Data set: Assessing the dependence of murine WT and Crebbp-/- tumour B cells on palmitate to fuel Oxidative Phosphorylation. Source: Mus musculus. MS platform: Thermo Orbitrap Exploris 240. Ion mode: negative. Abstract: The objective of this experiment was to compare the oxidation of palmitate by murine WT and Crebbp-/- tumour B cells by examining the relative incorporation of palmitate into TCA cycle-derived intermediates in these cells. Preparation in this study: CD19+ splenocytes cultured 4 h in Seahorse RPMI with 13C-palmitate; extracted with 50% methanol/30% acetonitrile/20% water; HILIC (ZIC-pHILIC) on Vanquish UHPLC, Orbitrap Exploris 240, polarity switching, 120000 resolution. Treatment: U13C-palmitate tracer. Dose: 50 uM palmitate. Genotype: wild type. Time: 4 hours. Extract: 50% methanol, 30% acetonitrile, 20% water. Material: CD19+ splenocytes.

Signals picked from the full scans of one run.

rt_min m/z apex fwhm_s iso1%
2.95 218.103 8.6e5 11 9
2.97 166.054 6.9e6 111 -
3.01 94.981 1.7e6 11 -
3.03 81.046 2.1e6 8 -
3.09 163.062 1.3e6 5 -
3.14 135.093 1.7e6 7 -
3.15 166.018 8.2e6 12 5
3.20 186.104 8.3e5 10 -
3.22 81.046 2.0e6 4 -
3.25 163.062 1.3e6 5 -
3.25 157.123 8.6e5 5 -
3.28 94.981 2.0e6 12 -
3.31 81.046 2.1e6 14 -
3.34 94.981 2.0e6 5 -
3.36 186.104 8.6e5 13 -
3.37 81.046 2.1e6 5 -
3.40 94.981 2.1e6 4 -
3.40 163.062 1.3e6 8 -
3.44 94.981 2.1e6 5 -
3.44 135.093 1.7e6 22 -
3.47 89.024 7.5e5 10 7
3.48 94.981 2.2e6 4 -
3.51 81.046 2.1e6 13 -
3.51 157.123 8.5e5 20 -
3.53 94.981 2.2e6 3 -
3.54 163.062 1.3e6 4 -
3.59 94.981 2.3e6 8 -
3.69 163.062 1.3e6 8 -
3.72 81.046 2.0e6 6 -
3.72 80.965 7.6e5 14 -
3.78 94.981 2.3e6 6 -
3.78 81.046 2.0e6 5 -
3.79 163.062 1.3e6 7 -
3.83 81.046 2.1e6 6 -
3.92 163.062 1.3e6 14 -
3.92 157.123 8.7e5 24 -
3.97 94.981 2.6e6 9 -
3.97 81.046 2.1e6 10 -
3.98 135.093 1.8e6 19 -
3.98 186.104 8.9e5 37 -
4.00 80.965 8.0e5 27 -
4.03 237.091 2.9e6 16 9
4.06 135.093 1.7e6 8 -
4.07 81.046 2.1e6 11 -
4.07 128.035 7.8e5 6 -
4.18 94.981 2.7e6 9 -
4.18 128.035 1.0e6 13 -
4.20 163.062 1.3e6 8 -
4.20 157.123 8.6e5 7 -
4.25 81.046 2.1e6 9 -
4.26 94.981 2.7e6 8 -
4.32 186.104 8.8e5 43 -
4.37 81.046 2.1e6 6 -
4.40 80.965 7.8e5 7 -
4.43 169.098 7.8e5 138 -
4.45 94.981 2.9e6 13 -
4.46 80.965 7.7e5 8 -
4.48 163.062 1.3e6 11 -
4.50 157.123 8.6e5 14 -
4.53 163.062 1.3e6 4 -
4.62 135.093 1.7e6 7 -
4.62 163.062 1.3e6 10 -
4.64 94.981 2.9e6 6 -
4.67 81.046 2.1e6 21 -
4.71 94.981 3.0e6 10 -
4.71 135.093 1.7e6 13 -
4.76 81.046 2.1e6 7 -
4.81 157.123 8.7e5 22 -
4.82 80.965 7.8e5 22 -
4.85 163.062 1.3e6 11 -
4.85 170.997 9.2e5 69 -
4.89 81.046 2.0e6 4 -
4.90 166.054 6.7e6 12 -
4.93 163.062 1.3e6 11 -
4.95 81.046 2.0e6 10 -
4.96 94.981 3.0e6 10 -
5.14 135.093 1.5e6 24 -
5.14 186.104 7.5e5 15 -
5.15 163.062 1.3e6 15 -
5.17 94.981 3.0e6 11 -
5.17 172.958 8.9e5 71 -
5.28 166.054 7.3e6 22 -
5.31 94.981 3.0e6 7 -
5.35 172.958 9.6e5 9 -
5.38 186.104 7.8e5 114 -
5.43 94.981 3.1e6 9 -
5.48 172.958 1.1e6 14 -
5.51 163.062 1.3e6 13 -
5.57 81.046 1.6e6 6 -
5.60 94.981 3.0e6 9 -
5.60 163.062 1.3e6 7 -
5.60 194.906 8.3e5 4 -
5.63 135.093 1.2e6 12 -
5.63 80.965 8.5e5 51 -
5.70 163.062 1.3e6 24 -
5.70 169.098 9.4e5 57 -
5.71 172.958 1.1e6 7 -
5.73 124.122 2.9e6 6 -
5.76 94.981 3.1e6 6 -
5.76 170.997 1.4e6 57 -
5.79 166.054 8.0e6 24 -
5.79 135.093 1.1e6 22 -
5.79 237.124 9.5e5 35 -
5.81 80.965 8.6e5 4 -
5.81 80.917 8.3e5 5 -
5.81 78.919 7.7e5 5 -
5.87 81.046 1.5e6 10 -
5.90 78.919 1.1e6 6 -
5.90 254.882 9.1e5 15 -
5.90 252.884 8.6e5 14 -
5.91 80.917 1.2e6 11 -
5.93 166.054 6.9e6 19 -
5.96 94.981 3.1e6 22 -
5.98 172.958 1.1e6 6 -
6.04 94.981 3.1e6 8 -
6.04 172.958 1.1e6 7 -
6.07 208.935 8.0e5 4 -
6.13 94.981 2.8e6 5 -
6.13 80.965 9.2e5 9 -
6.15 163.062 1.2e6 14 -
6.15 135.093 9.4e5 8 -
6.18 96.970 4.2e6 7 -
6.21 94.981 2.5e6 6 -
6.21 226.996 2.2e6 16 7
6.21 98.967 1.6e6 6 -
6.27 208.935 7.4e6 12 -
6.27 210.932 3.1e6 10 -
6.27 286.912 2.2e6 10 -
6.27 288.909 9.6e5 10 -
6.27 209.934 8.2e5 11 15
6.29 96.970 7.3e6 6 -
6.30 98.967 2.9e6 6 -
6.30 312.908 2.1e6 15 23
6.30 92.928 1.2e6 6 -
6.30 94.925 8.2e5 7 -
6.32 330.919 2.6e6 16 25
6.32 169.098 1.4e6 17 9
6.35 92.928 1.3e6 14 -
6.35 94.925 9.3e5 12 -
6.36 246.057 6.4e6 33 8
6.38 96.970 9.9e6 9 -
6.38 98.967 3.9e6 6 -
6.38 196.065 1.1e6 12 -
6.44 96.970 1.0e7 5 -
6.44 98.967 4.0e6 5 -
6.50 287.052 1.2e6 7 14
6.53 96.970 1.3e7 7 -
6.58 96.970 1.4e7 4 1
6.64 96.970 1.7e7 9 1
6.64 87.009 9.3e5 30 -
6.69 196.065 1.0e6 6 -
6.70 330.919 2.4e6 5 22
6.70 312.908 2.0e6 6 23
6.70 89.024 7.6e5 61 6
6.72 208.935 7.3e6 8 -
6.72 210.932 3.1e6 8 -
6.72 286.912 2.1e6 8 -
6.72 288.909 1.0e6 6 -
6.77 245.043 1.4e6 8 7
6.77 163.062 1.2e6 24 -
6.78 226.996 2.9e6 14 6
6.78 80.965 1.0e6 23 -
6.80 94.981 2.6e6 13 -
6.80 217.048 2.6e6 9 7
6.80 135.093 7.5e5 14 -
6.81 81.046 1.2e6 12 -
6.84 94.981 2.9e6 4 -
6.86 181.072 9.8e5 20 6
6.90 80.965 1.0e6 4 -
6.94 172.958 1.5e6 7 -
6.94 163.062 1.2e6 12 -
6.95 94.981 3.1e6 7 -
7.01 172.958 1.7e6 5 -
7.01 80.965 9.8e5 7 -
7.04 166.054 6.8e6 35 -
7.04 94.981 3.3e6 7 -
7.06 172.958 1.8e6 4 -
7.06 81.046 1.1e6 4 -
7.06 96.970 8.2e5 21 -
7.11 94.981 3.2e6 7 -
7.12 118.051 7.9e5 4 -
7.15 81.046 1.1e6 29 -
7.17 118.051 1.1e6 7 5
7.18 80.965 9.3e5 6 -
7.25 94.981 3.3e6 5 -
7.26 124.007 1.6e6 3 -
7.26 172.958 1.4e6 5 -
7.28 94.981 3.3e6 8 -
7.29 163.062 1.2e6 17 -
7.29 135.093 7.5e5 26 -
7.32 335.095 1.6e6 25 9
7.32 297.973 1.3e6 8 -
7.34 271.004 1.4e6 20 -
7.39 124.007 2.5e7 6 2
7.40 163.062 1.3e6 12 -
7.42 124.007 2.8e7 4 0
7.42 249.022 4.9e6 11 5
7.42 749.081 1.1e6 8 16
7.42 874.096 7.9e5 7 40
7.43 499.051 2.2e6 10 9
7.43 624.066 1.3e6 9 12
7.48 124.007 2.7e7 7 0
7.49 175.025 1.4e6 7 8
7.49 80.965 1.0e6 12 -
7.51 94.981 2.6e6 5 -
7.56 124.007 1.0e7 7 -
7.60 163.062 1.2e6 7 -
7.63 172.958 1.3e6 7 -
7.71 166.054 4.8e6 47 -
7.73 172.958 1.7e6 9 -
7.76 163.062 1.2e6 12 -
7.76 81.046 1.0e6 6 -
7.79 94.981 3.3e6 19 -
7.81 319.027 1.4e6 9 3
7.81 131.046 9.3e5 4 -
7.82 145.062 5.2e6 6 6
7.85 94.981 3.2e6 8 -
7.88 131.046 3.7e6 6 4
7.88 305.011 7.8e5 10 -
7.90 194.906 2.1e6 4 -
7.91 346.056 1.9e6 11 13
7.93 148.053 7.7e5 6 -
7.98 163.062 1.2e6 7 -
7.99 94.981 3.2e6 9 -
7.99 194.906 1.8e6 4 -
8.01 148.053 9.7e5 5 -
8.05 306.076 1.1e7 11 12
8.05 328.059 9.1e5 10 11
8.10 148.053 3.0e6 6 -
8.10 149.056 1.5e6 6 -
8.10 150.059 1.1e6 6 -
8.10 161.046 1.0e6 12 7
8.12 163.062 1.2e6 10 -
8.12 80.965 9.8e5 46 -
8.13 165.019 7.5e5 64 -
8.15 147.049 2.6e6 6 -
8.18 150.059 1.8e6 5 -
8.19 146.046 1.3e7 11 -
8.19 148.053 5.8e6 9 -
8.19 147.049 3.0e6 7 5
8.19 149.056 2.9e6 9 2
8.19 81.046 1.1e6 25 -
8.19 357.134 8.1e5 11 31
8.19 317.088 7.9e5 9 -
8.21 315.081 8.5e5 9 -
8.25 170.997 9.2e5 102 -
8.27 94.981 3.0e6 7 -
8.27 194.906 1.4e6 6 -
8.29 132.030 1.5e6 3 -
8.33 132.030 1.2e7 6 -
8.33 133.034 2.4e6 4 -
8.33 135.040 2.3e6 4 -
8.35 96.970 1.2e6 13 -
8.35 244.059 9.0e5 9 6
8.41 163.062 1.2e6 11 -
8.42 132.030 1.6e7 10 -
8.42 133.034 4.7e6 10 1
8.42 135.040 4.5e6 10 -
8.42 174.041 2.8e6 10 7
8.42 136.044 1.6e6 12 3
8.42 289.056 1.0e6 10 -
8.44 132.030 1.5e7 5 -
8.44 134.037 6.9e6 8 -
8.44 287.050 1.0e6 9 -
8.44 81.046 9.7e5 15 -
8.44 290.060 8.7e5 9 -
8.45 80.965 9.2e5 4 -
8.50 116.929 1.4e6 4 -
8.50 272.883 1.3e6 4 -
8.50 163.062 1.1e6 11 -
8.50 80.965 9.7e5 16 -
8.50 195.906 8.8e5 4 -
8.52 94.981 3.1e6 6 -
8.56 272.883 2.0e6 4 -
8.56 195.906 1.8e6 4 10
8.61 166.054 3.1e6 7 -
8.63 94.981 4.1e6 6 -
8.66 94.981 4.2e6 13 -
8.69 166.054 3.1e6 11 -
8.69 194.906 2.2e6 6 -
8.69 81.046 8.9e5 4 -
8.70 172.958 3.5e6 9 -
8.70 163.062 1.1e6 4 -
8.75 81.046 8.7e5 6 -
8.80 194.906 2.7e6 6 -
8.83 94.981 3.8e6 4 -
8.83 606.074 8.2e5 8 26
8.85 166.054 3.1e6 17 -
8.88 172.958 3.4e6 9 -
8.89 116.929 2.0e6 6 -
8.91 194.906 3.2e6 5 -
8.99 145.014 9.0e5 8 -
9.00 426.022 2.2e6 13 12
9.03 351.100 9.1e5 7 8
9.03 303.013 9.1e5 7 5
9.03 217.989 8.8e5 7 -
9.05 140.012 5.1e6 8 2
9.05 281.031 2.6e6 6 5
9.05 163.062 1.2e6 21 -
9.05 78.959 8.9e5 6 -
9.05 295.966 8.5e5 7 -
9.06 194.906 5.3e6 4 -
9.06 272.883 1.2e6 4 -
9.06 195.906 8.5e5 4 -
9.08 96.970 1.9e6 4 -
9.09 237.989 1.7e6 5 -
9.09 80.965 9.6e5 8 -
9.13 194.946 1.9e7 3 -
9.13 196.895 4.0e6 4 -
9.13 531.919 8.2e5 5 -
9.14 96.970 5.3e7 4 0
9.14 80.965 1.0e6 11 -
9.16 81.046 9.6e5 13 -
9.19 194.946 5.3e7 10 0
9.19 176.936 3.3e7 11 0
9.19 292.923 2.2e7 17 -
9.19 78.959 1.6e7 5 0
9.19 202.079 2.3e6 17 -
9.19 684.831 1.3e6 11 -
9.19 158.925 1.2e6 9 -
9.20 96.970 9.4e7 5 0
9.20 390.900 6.5e6 18 1
9.20 488.877 3.1e6 16 2
9.20 586.854 2.1e6 13 -
9.20 782.808 7.7e5 10 -
9.23 414.846 2.0e6 24 -
9.23 163.062 1.4e6 27 -
9.25 512.823 5.6e6 24 5
9.28 81.046 9.6e5 11 -
9.30 78.959 1.0e7 8 -
9.33 133.014 2.5e6 10 -
9.34 610.800 2.7e6 25 5
9.34 135.021 1.1e6 7 -
9.34 136.024 7.9e5 7 -
9.37 96.970 6.7e7 16 -
9.37 196.895 1.8e7 4 -
9.37 197.895 2.0e6 4 -
9.37 178.884 1.4e6 4 -
9.37 194.900 9.4e5 4 -
9.37 134.018 7.9e5 10 -
9.40 78.959 4.9e6 14 -
9.42 510.859 8.6e5 29 -
9.44 412.882 1.7e6 38 -
9.44 80.965 9.9e5 22 -
9.51 314.905 1.2e6 50 -
9.53 96.970 1.7e7 9 -
9.56 178.884 8.0e5 4 -
9.59 565.048 1.6e6 7 25
9.62 81.046 9.0e5 112 -
9.64 196.895 8.1e6 4 -
9.64 163.062 1.1e6 6 -
9.64 197.895 8.6e5 4 -
9.67 334.880 1.7e6 51 -
9.68 96.970 1.2e7 9 -
9.70 78.959 1.9e6 7 -
9.71 94.981 1.8e6 7 -
9.73 163.062 1.1e6 7 -
9.73 216.928 7.6e5 27 -
9.75 402.995 8.4e5 15 18
9.81 78.959 1.5e6 8 -
9.87 196.895 3.2e6 4 -
9.90 163.062 1.1e6 14 -
9.92 254.913 2.2e6 48 -
9.92 170.997 7.6e5 70 -
9.95 94.981 1.8e6 13 -
9.96 96.960 2.2e6 6 -
10.04 96.960 4.2e6 3 -
10.04 166.054 1.6e6 50 -
10.06 196.895 4.1e6 4 -
10.06 194.906 2.2e6 4 -
10.06 163.062 1.1e6 8 -
10.06 274.872 1.0e6 4 -
10.09 194.937 1.2e6 18 -
10.09 194.928 1.2e6 9 -
10.10 96.960 4.6e6 8 -
10.15 94.981 1.8e6 18 -
10.15 176.936 1.3e6 4 -
10.20 163.062 1.1e6 8 -
10.24 96.970 4.8e6 4 -
10.24 116.929 8.0e5 4 -
10.35 96.960 6.2e6 9 -
10.35 194.928 2.2e6 6 -
10.37 96.960 5.9e6 3 -
10.37 174.937 1.4e6 16 -
10.37 163.062 1.1e6 8 -
10.40 166.054 1.7e6 22 -
10.45 94.981 1.8e6 11 -
10.49 166.054 1.7e6 7 -
10.53 96.960 3.4e6 9 -
10.53 174.947 8.8e5 44 -
10.54 96.970 3.7e6 5 -
10.57 174.947 9.5e5 4 -
10.59 96.960 2.2e6 3 -
10.61 194.906 4.7e6 4 -
10.61 96.970 3.6e6 5 -
10.61 196.895 2.4e6 5 -
10.61 166.054 1.7e6 6 -
10.61 272.883 1.0e6 4 -
10.61 274.872 1.0e6 7 -
10.65 166.054 1.7e6 7 -
